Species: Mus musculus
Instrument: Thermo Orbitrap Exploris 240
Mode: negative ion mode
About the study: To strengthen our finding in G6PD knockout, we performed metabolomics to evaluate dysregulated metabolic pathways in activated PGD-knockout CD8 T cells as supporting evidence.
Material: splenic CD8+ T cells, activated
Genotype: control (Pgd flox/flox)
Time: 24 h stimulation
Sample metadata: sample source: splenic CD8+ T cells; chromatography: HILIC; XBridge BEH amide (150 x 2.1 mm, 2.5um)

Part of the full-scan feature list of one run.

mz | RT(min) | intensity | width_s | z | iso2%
402.915 | 15.27 | 5.1e4 | 9 | - | -
105.955 | 15.27 | 4.7e4 | 14 | - | -
330.943 | 15.27 | 3.5e4 | 8 | - | -
712.906 | 15.29 | 9.3e4 | 12 | - | -
240.947 | 15.29 | 6.8e4 | 20 | - | -
736.867 | 15.29 | 5.8e4 | 6 | - | -
678.883 | 15.29 | 5.8e4 | 11 | - | -
232.979 | 15.29 | 5.4e4 | 9 | - | -
702.844 | 15.29 | 3.6e4 | 7 | - | -
590.968 | 15.30 | 6.8e5 | 17 | 1 | -
466.953 | 15.30 | 6.5e5 | 12 | 1 | -
524.995 | 15.30 | 4.3e5 | 18 | 1 | -
614.929 | 15.30 | 3.5e5 | 11 | - | -
638.891 | 15.30 | 1.7e5 | 9 | - | -
572.918 | 15.30 | 1.5e5 | 11 | 1 | -
582.981 | 15.30 | 9.3e4 | 20 | - | -
510.944 | 15.30 | 6.2e4 | 9 | - | -
436.927 | 15.30 | 6.0e4 | 12 | - | -
596.880 | 15.30 | 5.9e4 | 13 | - | -
84.991 | 15.30 | 4.8e4 | 15 | - | -
101.011 | 15.30 | 3.5e4 | 12 | - | -
142.996 | 15.32 | 5.7e5 | 45 | - | -
606.942 | 15.32 | 3.4e5 | 16 | - | -
474.940 | 15.32 | 2.4e5 | 23 | - | -
322.995 | 15.32 | 1.4e5 | 16 | - | -
736.925 | 15.32 | 1.3e5 | 12 | - | -
287.977 | 15.32 | 1.3e5 | 24 | - | -
564.874 | 15.32 | 8.4e4 | 21 | - | -
536.919 | 15.32 | 7.8e4 | 10 | - | -
686.870 | 15.32 | 6.9e4 | 12 | - | -
561.947 | 15.32 | 6.7e4 | 10 | - | -
280.969 | 15.32 | 6.2e4 | 16 | - | -
283.023 | 15.32 | 5.8e4 | 15 | - | -
728.938 | 15.32 | 5.8e4 | 10 | - | -
592.947 | 15.32 | 5.1e4 | 9 | - | -
342.977 | 15.32 | 5.0e4 | 7 | - | -
540.941 | 15.32 | 5.0e4 | 5 | - | -
242.966 | 15.32 | 3.7e4 | 7 | - | -
548.957 | 15.33 | 4.4e5 | 14 | - | -
630.960 | 15.33 | 3.4e5 | 15 | - | -
